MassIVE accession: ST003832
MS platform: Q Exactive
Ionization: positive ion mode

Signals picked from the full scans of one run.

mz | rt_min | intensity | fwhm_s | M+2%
309.079 | 13.01 | 2.7e5 | 16 | -
231.043 | 13.01 | 9.6e4 | 14 | -
84.044 | 13.01 | 7.5e4 | 30 | -
202.119 | 13.01 | 5.8e4 | 67 | -
545.981 | 13.14 | 1.3e5 | 22 | -
548.957 | 13.14 | 8.4e4 | 23 | 31
566.968 | 13.14 | 6.1e4 | 22 | -
589.985 | 13.16 | 1.7e5 | 25 | 14
586.993 | 13.16 | 1.4e5 | 23 | 25
988.705 | 13.16 | 1.2e5 | 20 | -
155.048 | 13.16 | 7.5e4 | 33 | -
988.587 | 13.16 | 7.0e4 | 53 | -
565.985 | 13.16 | 6.5e4 | 26 | -
562.993 | 13.16 | 6.1e4 | 23 | -
563.976 | 13.16 | 4.4e4 | 23 | -
545.966 | 13.19 | 1.0e5 | 19 | -
467.108 | 13.19 | 7.1e4 | 14 | -
988.998 | 13.19 | 5.9e4 | 31 | -
570.953 | 13.19 | 4.8e4 | 25 | -
180.045 | 13.19 | 4.5e4 | 110 | -
548.973 | 13.21 | 1.5e5 | 26 | -
598.068 | 13.21 | 9.5e4 | 16 | -
250.038 | 13.21 | 5.2e4 | 14 | -
988.470 | 13.24 | 8.5e4 | 9 | -
599.065 | 13.24 | 8.0e4 | 14 | -
405.009 | 13.24 | 6.5e4 | 12 | -
988.940 | 13.24 | 5.0e4 | 25 | -
603.024 | 13.24 | 4.9e4 | 12 | -
152.057 | 13.27 | 8.1e4 | 36 | -
988.411 | 13.27 | 7.9e4 | 31 | -
988.646 | 13.29 | 1.2e5 | 36 | -
177.087 | 13.32 | 9.2e4 | 28 | -
989.115 | 13.32 | 5.6e4 | 14 | -
176.139 | 13.34 | 9.1e4 | 137 | -
989.055 | 13.34 | 6.0e4 | 20 | -
130.086 | 13.37 | 3.5e5 | 6 | -
137.104 | 13.39 | 3.8e5 | 6 | -
988.764 | 13.42 | 9.3e4 | 16 | -
988.882 | 13.42 | 6.6e4 | 17 | -
988.822 | 13.45 | 1.3e5 | 12 | -
988.529 | 13.47 | 1.0e5 | 16 | -
952.632 | 13.52 | 4.8e4 | 11 | -
89.107 | 13.55 | 1.7e5 | 28 | -
137.117 | 13.55 | 9.5e4 | 20 | -
246.181 | 13.58 | 4.7e5 | 20 | -
199.091 | 13.60 | 1.3e5 | 19 | -
177.109 | 13.60 | 9.7e4 | 19 | -
366.214 | 13.60 | 8.7e4 | 19 | -
988.351 | 13.60 | 6.1e4 | 12 | -
191.077 | 13.60 | 5.8e4 | 20 | -
154.124 | 13.63 | 2.8e5 | 19 | -
136.100 | 13.63 | 1.1e5 | 20 | -
129.102 | 13.63 | 9.7e4 | 28 | -
90.094 | 13.63 | 9.2e4 | 19 | -
154.130 | 13.63 | 7.4e4 | 20 | -
84.081 | 13.63 | 6.1e4 | 25 | -
779.243 | 13.65 | 6.9e4 | 12 | -
714.975 | 13.68 | 1.3e5 | 23 | -
715.224 | 13.68 | 1.1e5 | 11 | -
179.035 | 13.68 | 5.7e4 | 23 | -
779.790 | 13.71 | 1.2e5 | 25 | -
857.268 | 13.71 | 7.6e4 | 22 | -
779.972 | 13.71 | 7.5e4 | 32 | -
779.699 | 13.73 | 1.4e5 | 29 | -
234.982 | 13.73 | 6.8e4 | 14 | -
714.558 | 13.76 | 1.6e5 | 29 | -
101.071 | 13.78 | 4.2e5 | 54 | -
714.725 | 13.78 | 2.1e5 | 34 | -
714.641 | 13.81 | 1.8e5 | 40 | -
714.475 | 13.81 | 1.3e5 | 32 | -
779.335 | 13.81 | 1.2e5 | 22 | -
715.057 | 13.83 | 8.6e4 | 19 | -
779.608 | 13.86 | 1.5e5 | 32 | -
857.368 | 13.86 | 1.1e5 | 38 | -
476.196 | 13.86 | 1.0e5 | 11 | -
344.049 | 13.86 | 7.1e4 | 5 | -
336.055 | 13.86 | 6.6e4 | 20 | -
468.182 | 13.86 | 4.8e4 | 8 | -
319.029 | 13.86 | 4.6e4 | 35 | -
714.892 | 13.89 | 2.8e5 | 11 | -
70.065 | 13.89 | 1.7e5 | 8 | -
779.426 | 13.89 | 1.5e5 | 32 | -
779.517 | 13.89 | 1.4e5 | 29 | -
212.055 | 13.89 | 1.3e5 | 14 | -
857.569 | 13.89 | 1.1e5 | 15 | -
857.468 | 13.89 | 9.6e4 | 39 | -
407.054 | 13.89 | 7.6e4 | 15 | -
714.390 | 13.89 | 6.9e4 | 29 | -
780.152 | 13.89 | 5.8e4 | 39 | -
400.053 | 13.89 | 5.0e4 | 11 | -
240.050 | 13.89 | 4.8e4 | 12 | -
366.040 | 13.91 | 4.9e5 | 20 | -
367.134 | 13.91 | 4.1e5 | 11 | -
276.071 | 13.91 | 2.6e5 | 15 | -
687.109 | 13.91 | 2.5e5 | 12 | -
286.055 | 13.91 | 2.2e5 | 15 | -
380.129 | 13.91 | 2.1e5 | 9 | -
555.146 | 13.91 | 1.8e5 | 11 | -
779.881 | 13.91 | 1.5e5 | 9 | -
258.060 | 13.91 | 1.2e5 | 12 | -
425.139 | 13.91 | 9.3e4 | 8 | -
382.014 | 13.91 | 8.9e4 | 20 | -
339.103 | 13.91 | 8.3e4 | 12 | -
73.902 | 13.91 | 5.9e4 | 6 | -
464.004 | 13.91 | 5.5e4 | 18 | -
492.182 | 13.91 | 5.4e4 | 8 | -
681.099 | 13.91 | 5.4e4 | 11 | -
194.045 | 13.94 | 1.6e5 | 15 | -
660.172 | 13.94 | 1.4e5 | 11 | -
388.022 | 13.94 | 1.1e5 | 24 | -
715.140 | 13.94 | 6.9e4 | 29 | -
322.056 | 13.94 | 6.9e4 | 14 | -
703.080 | 13.94 | 4.4e4 | 15 | -
385.072 | 13.96 | 1.3e5 | 17 | -
401.049 | 13.96 | 5.5e4 | 18 | -
199.143 | 13.96 | 4.9e4 | 20 | -
347.072 | 13.96 | 4.6e4 | 12 | -
367.043 | 13.99 | 6.0e4 | 20 | -
175.056 | 14.01 | 1.6e5 | 11 | -
518.171 | 14.01 | 1.5e5 | 15 | -
175.113 | 14.04 | 4.5e5 | 8 | -
175.111 | 14.04 | 4.5e5 | 21 | -
101.071 | 14.04 | 4.1e5 | 12 | -
175.179 | 14.04 | 2.5e5 | 12 | -
116.071 | 14.04 | 1.8e5 | 24 | -
185.118 | 14.04 | 1.6e5 | 6 | -
779.335 | 14.04 | 1.4e5 | 6 | -
175.131 | 14.04 | 1.4e5 | 17 | -
74.023 | 14.04 | 7.6e4 | 15 | -
175.101 | 14.04 | 7.2e4 | 14 | -
89.071 | 14.04 | 6.7e4 | 31 | -
779.245 | 14.04 | 6.4e4 | 18 | -
185.193 | 14.04 | 6.1e4 | 14 | -
158.092 | 14.06 | 5.4e5 | 26 | -
130.098 | 14.06 | 4.6e5 | 23 | -
184.130 | 14.06 | 3.1e5 | 26 | -
138.105 | 14.06 | 1.0e5 | 18 | -
988.648 | 14.06 | 9.1e4 | 9 | -
857.167 | 14.06 | 7.9e4 | 32 | -
87.079 | 14.06 | 6.8e4 | 15 | -
780.240 | 14.06 | 6.6e4 | 18 | -
162.009 | 14.06 | 5.1e4 | 76 | -
155.107 | 14.06 | 5.1e4 | 424 | -
291.640 | 14.06 | 4.9e4 | 79 | -
175.125 | 14.09 | 5.2e5 | 15 | -
175.058 | 14.09 | 2.2e5 | 20 | -
175.129 | 14.09 | 1.9e5 | 26 | -
175.108 | 14.09 | 1.9e5 | 20 | -
386.206 | 14.09 | 1.8e5 | 20 | -
349.230 | 14.09 | 9.6e4 | 15 | -
540.154 | 14.09 | 5.6e4 | 15 | -
396.214 | 14.09 | 5.3e4 | 20 | -
235.056 | 14.09 | 5.2e4 | 21 | -
97.991 | 14.09 | 4.4e4 | 332 | -
175.127 | 14.11 | 4.9e5 | 26 | -
70.065 | 14.11 | 3.7e5 | 15 | -
175.181 | 14.11 | 1.9e5 | 11 | -
185.134 | 14.11 | 1.5e5 | 24 | -
185.136 | 14.11 | 1.4e5 | 28 | -
371.212 | 14.11 | 1.2e5 | 14 | -
75.075 | 14.11 | 1.1e5 | 14 | -
167.104 | 14.11 | 1.0e5 | 28 | -
187.131 | 14.11 | 9.2e4 | 24 | -
359.238 | 14.11 | 8.0e4 | 15 | -
179.090 | 14.11 | 7.3e4 | 21 | -
73.063 | 14.11 | 6.5e4 | 24 | -
709.790 | 14.11 | 6.3e4 | 32 | -
175.134 | 14.11 | 6.3e4 | 27 | -
152.047 | 14.11 | 6.1e4 | 356 | -
828.423 | 14.11 | 5.8e4 | 8 | -
391.052 | 14.11 | 4.6e4 | 18 | -
157.108 | 14.14 | 9.0e4 | 24 | -
238.115 | 14.14 | 8.7e4 | 26 | -
175.143 | 14.14 | 5.0e4 | 26 | -
710.648 | 14.14 | 4.6e4 | 14 | -
219.083 | 14.17 | 3.2e5 | 18 | -
207.109 | 14.17 | 2.4e5 | 23 | -
229.091 | 14.17 | 9.2e4 | 23 | -
381.220 | 14.17 | 7.5e4 | 14 | -
219.109 | 14.17 | 5.2e4 | 21 | -
393.194 | 14.17 | 4.9e4 | 12 | -
259.075 | 14.17 | 4.5e4 | 23 | -
253.096 | 14.19 | 9.7e4 | 23 | -
780.061 | 14.19 | 9.5e4 | 9 | -
213.075 | 14.22 | 6.5e4 | 23 | -
175.179 | 14.24 | 1.3e5 | 17 | -
185.119 | 14.24 | 1.2e5 | 18 | -
198.104 | 14.24 | 5.4e4 | 21 | -
218.186 | 14.27 | 3.0e5 | 94 | -
175.113 | 14.27 | 3.0e5 | 14 | -
138.105 | 14.27 | 8.8e4 | 14 | -
95.060 | 14.27 | 4.6e4 | 79 | -
175.111 | 14.29 | 2.8e5 | 18 | -
779.519 | 14.29 | 8.7e4 | 9 | -
714.391 | 14.32 | 4.5e4 | 17 | -
830.755 | 14.34 | 6.2e4 | 14 | -
185.120 | 14.34 | 6.0e4 | 17 | -
179.035 | 14.40 | 7.7e4 | 37 | -
193.002 | 14.45 | 4.5e4 | 237 | -
113.107 | 14.45 | 4.4e4 | 301 | -
366.066 | 14.52 | 6.7e4 | 22 | -
371.021 | 14.55 | 4.7e4 | 22 | -
142.948 | 14.60 | 7.8e4 | 213 | -
428.036 | 14.65 | 5.0e4 | 17 | -
244.190 | 14.76 | 9.5e4 | 444 | -
828.255 | 14.76 | 4.4e4 | 19 | -
710.362 | 14.84 | 5.9e4 | 14 | -
714.642 | 15.15 | 4.6e4 | 20 | -
276.195 | 15.43 | 2.5e5 | 439 | -
779.427 | 15.46 | 4.7e4 | 11 | -
714.643 | 15.51 | 4.5e4 | 19 | -
257.932 | 15.53 | 6.0e4 | 23 | -
277.199 | 15.53 | 4.7e4 | 281 | -
400.887 | 15.79 | 4.5e4 | 222 | -
128.954 | 15.90 | 3.0e5 | 110 | -
119.082 | 16.18 | 4.5e5 | 33 | -
72.081 | 16.18 | 4.4e5 | 75 | -
172.133 | 16.18 | 2.2e5 | 410 | -
128.954 | 16.39 | 3.3e5 | 34 | -
72.081 | 16.52 | 4.6e5 | 42 | -
163.071 | 16.57 | 1.7e5 | 168 | -
176.103 | 16.67 | 1.3e5 | 37 | -
146.093 | 16.88 | 6.5e4 | 48 | -
367.093 | 16.91 | 6.6e4 | 84 | -
171.113 | 16.98 | 4.4e5 | 100 | -
176.139 | 16.98 | 6.3e4 | 50 | -
72.081 | 17.01 | 4.1e5 | 12 | -
128.954 | 17.11 | 3.1e5 | 34 | -
164.103 | 17.19 | 4.0e5 | 51 | -
346.982 | 17.22 | 4.5e4 | 172 | -
128.954 | 17.27 | 3.6e5 | 9 | -
274.994 | 17.42 | 6.7e4 | 143 | -
221.017 | 17.48 | 4.4e4 | 149 | -
351.937 | 17.50 | 1.0e5 | 183 | -
375.937 | 17.50 | 6.5e4 | 205 | -
72.081 | 17.55 | 3.6e5 | 8 | -
197.017 | 17.55 | 7.7e4 | 154 | -
179.035 | 17.55 | 7.1e4 | 81 | -
297.960 | 17.61 | 6.9e4 | 155 | -
452.880 | 17.74 | 4.8e4 | 172 | -
72.081 | 17.81 | 5.8e5 | 36 | -
75.055 | 17.81 | 1.0e5 | 102 | -
273.960 | 17.89 | 5.7e4 | 109 | -
144.928 | 17.97 | 1.6e5 | 191 | -
374.903 | 17.97 | 1.0e5 | 95 | -
143.040 | 17.99 | 1.1e5 | 143 | -
144.928 | 18.07 | 1.9e5 | 9 | -
296.925 | 18.07 | 7.9e4 | 43 | -
184.889 | 18.07 | 7.4e4 | 28 | -
164.930 | 18.07 | 6.9e4 | 40 | -
186.944 | 18.10 | 1.3e5 | 36 | -
202.922 | 18.10 | 7.7e4 | 31 | -
224.881 | 18.10 | 6.7e4 | 12 | -
250.891 | 18.10 | 6.1e4 | 11 | -
290.884 | 18.10 | 4.4e4 | 11 | -
263.146 | 18.12 | 8.2e4 | 37 | -
358.879 | 18.12 | 5.9e4 | 6 | -
290.853 | 18.12 | 5.4e4 | 9 | -
191.128 | 18.15 | 1.7e5 | 486 | -
146.980 | 18.25 | 4.1e5 | 253 | -
130.958 | 18.25 | 2.7e5 | 5 | -
158.165 | 18.25 | 2.2e5 | 104 | -
146.165 | 18.25 | 7.8e4 | 14 | -
128.945 | 18.28 | 2.0e5 | 7 | -
226.936 | 18.30 | 1.0e5 | 10 | -
175.090 | 18.33 | 7.3e4 | 4 | -
140.972 | 18.35 | 1.7e5 | 16 | -
234.821 | 18.37 | 2.1e5 | 6 | -
138.091 | 18.37 | 7.5e4 | 12 | -
99.055 | 18.37 | 6.5e4 | 7 | -
128.913 | 18.40 | 4.3e5 | 12 | -
128.945 | 18.40 | 4.1e5 | 13 | -
106.971 | 18.40 | 2.4e5 | 10 | -
528.854 | 18.40 | 2.3e5 | 29 | -
812.304 | 18.40 | 1.4e5 | 6 | -
253.931 | 18.40 | 1.1e5 | 13 | -
484.895 | 18.40 | 1.1e5 | 19 | -
226.904 | 18.40 | 1.0e5 | 9 | -
273.167 | 18.40 | 7.9e4 | 13 | -
166.097 | 18.40 | 7.7e4 | 7 | -
168.940 | 18.42 | 1.7e5 | 12 | -
606.294 | 18.42 | 1.6e5 | 19 | -
70.315 | 18.42 | 8.4e4 | 12 | -
84.963 | 18.45 | 3.2e5 | 12 | -
128.942 | 18.45 | 3.1e5 | 17 | -
865.285 | 18.45 | 2.0e5 | 23 | -
980.267 | 18.45 | 9.7e4 | 12 | -
487.842 | 18.47 | 5.8e5 | 28 | -
499.827 | 18.47 | 4.6e5 | 6 | -
561.828 | 18.47 | 3.9e5 | 25 | -
929.760 | 18.47 | 3.2e5 | 22 | -
168.953 | 18.47 | 3.0e5 | 29 | -
168.952 | 18.47 | 2.6e5 | 9 | -
708.310 | 18.47 | 2.6e5 | 16 | -
274.890 | 18.47 | 2.2e5 | 32 | -
907.276 | 18.47 | 2.1e5 | 25 | -
292.876 | 18.47 | 1.9e5 | 19 | -
955.686 | 18.47 | 1.9e5 | 19 | -
750.301 | 18.47 | 1.5e5 | 32 | -
91.420 | 18.47 | 9.0e4 | 17 | -
82.089 | 18.47 | 8.9e4 | 12 | -
88.978 | 18.47 | 8.9e4 | 12 | -
85.219 | 18.47 | 8.6e4 | 26 | -
711.754 | 18.50 | 4.4e5 | 19 | -
234.077 | 18.50 | 3.5e5 | 42 | -
404.886 | 18.50 | 3.5e5 | 31 | -
972.721 | 18.50 | 2.9e5 | 19 | -
762.764 | 18.50 | 2.8e5 | 12 | -
888.740 | 18.50 | 2.8e5 | 19 | -
234.823 | 18.50 | 2.6e5 | 31 | -
700.767 | 18.50 | 2.3e5 | 20 | -
655.329 | 18.50 | 2.1e5 | 16 | -
660.778 | 18.50 | 2.0e5 | 23 | -
837.726 | 18.50 | 2.0e5 | 23 | -
919.737 | 18.50 | 1.9e5 | 22 | -
731.757 | 18.50 | 1.9e5 | 23 | -
994.702 | 18.50 | 1.8e5 | 25 | -
413.859 | 18.50 | 1.7e5 | 17 | -
435.854 | 18.50 | 1.7e5 | 29 | -
918.768 | 18.50 | 1.3e5 | 12 | -
215.125 | 18.50 | 1.1e5 | 39 | -
274.925 | 18.52 | 5.3e5 | 32 | -
667.792 | 18.52 | 5.0e5 | 15 | -
926.784 | 18.52 | 4.9e5 | 9 | -
970.745 | 18.52 | 3.6e5 | 16 | -
572.804 | 18.52 | 3.5e5 | 9 | -
801.311 | 18.52 | 3.3e5 | 9 | -
466.841 | 18.52 | 3.1e5 | 19 | -
559.855 | 18.52 | 2.5e5 | 26 | -
422.885 | 18.52 | 2.5e5 | 15 | -
105.042 | 18.52 | 2.5e5 | 23 | -
739.312 | 18.52 | 2.4e5 | 20 | -
877.747 | 18.52 | 2.2e5 | 20 | -
274.791 | 18.52 | 2.1e5 | 26 | -
686.329 | 18.52 | 2.1e5 | 16 | -
981.739 | 18.52 | 2.0e5 | 20 | -
616.814 | 18.52 | 2.0e5 | 20 | -
941.719 | 18.52 | 1.8e5 | 23 | -
75.200 | 18.52 | 1.8e5 | 16 | -
77.642 | 18.52 | 1.6e5 | 10 | -
927.285 | 18.52 | 1.5e5 | 17 | -
887.266 | 18.52 | 1.1e5 | 12 | -
80.085 | 18.52 | 9.7e4 | 12 | -
77.204 | 18.52 | 8.9e4 | 10 | -
842.801 | 18.54 | 5.7e5 | 19 | -
946.792 | 18.54 | 5.6e5 | 12 | -
442.900 | 18.54 | 5.0e5 | 29 | -
320.904 | 18.54 | 4.8e5 | 31 | -
771.782 | 18.54 | 4.6e5 | 23 | -
751.773 | 18.54 | 3.7e5 | 17 | -
862.810 | 18.54 | 3.5e5 | 26 | -
876.275 | 18.54 | 3.0e5 | 17 | -
781.302 | 18.54 | 2.9e5 | 20 | -
717.331 | 18.54 | 2.8e5 | 13 | -
793.765 | 18.54 | 2.8e5 | 23 | -
889.745 | 18.54 | 2.7e5 | 26 | -
316.920 | 18.54 | 2.7e5 | 26 | -
697.320 | 18.54 | 2.6e5 | 19 | -
812.303 | 18.54 | 2.6e5 | 20 | -
572.851 | 18.54 | 2.5e5 | 22 | -
72.758 | 18.54 | 2.3e5 | 17 | -
413.265 | 18.54 | 2.2e5 | 26 | -
70.315 | 18.54 | 2.2e5 | 15 | -
79.647 | 18.54 | 2.1e5 | 19 | -
666.321 | 18.54 | 2.1e5 | 20 | -
896.285 | 18.54 | 2.1e5 | 13 | -
719.303 | 18.54 | 2.0e5 | 15 | -
250.948 | 18.54 | 1.9e5 | 29 | -
835.755 | 18.54 | 1.8e5 | 28 | -
675.339 | 18.54 | 1.8e5 | 23 | -
497.855 | 18.54 | 1.6e5 | 33 | -
663.847 | 18.54 | 1.5e5 | 20 | -
689.773 | 18.54 | 1.5e5 | 10 | -
421.870 | 18.54 | 1.3e5 | 25 | -
82.089 | 18.54 | 1.1e5 | 6 | -
612.870 | 18.54 | 9.8e4 | 7 | -
802.782 | 18.57 | 5.6e5 | 22 | -
729.793 | 18.57 | 4.1e5 | 17 | -
539.847 | 18.57 | 3.8e5 | 22 | -
949.266 | 18.57 | 2.7e5 | 12 | -
759.321 | 18.57 | 2.6e5 | 15 | -
317.916 | 18.57 | 2.6e5 | 29 | -
572.820 | 18.57 | 2.4e5 | 7 | -
854.293 | 18.57 | 2.4e5 | 26 | -
382.904 | 18.57 | 2.0e5 | 26 | -
77.642 | 18.57 | 1.7e5 | 9 | -
834.286 | 18.57 | 1.7e5 | 19 | -
885.293 | 18.57 | 1.6e5 | 16 | -
209.942 | 18.57 | 1.5e5 | 32 | -
91.420 | 18.57 | 1.3e5 | 15 | -
582.272 | 18.57 | 1.3e5 | 42 | -
98.309 | 18.57 | 1.1e5 | 15 | -
357.908 | 18.57 | 1.0e5 | 16 | -
77.641 | 18.57 | 9.9e4 | 23 | -
86.974 | 18.57 | 8.8e4 | 15 | -
70.753 | 18.57 | 8.4e4 | 31 | -
302.905 | 18.57 | 7.9e4 | 7 | -
581.837 | 18.59 | 5.7e5 | 26 | -
870.700 | 18.59 | 5.7e5 | 22 | -
848.719 | 18.59 | 5.4e5 | 20 | -
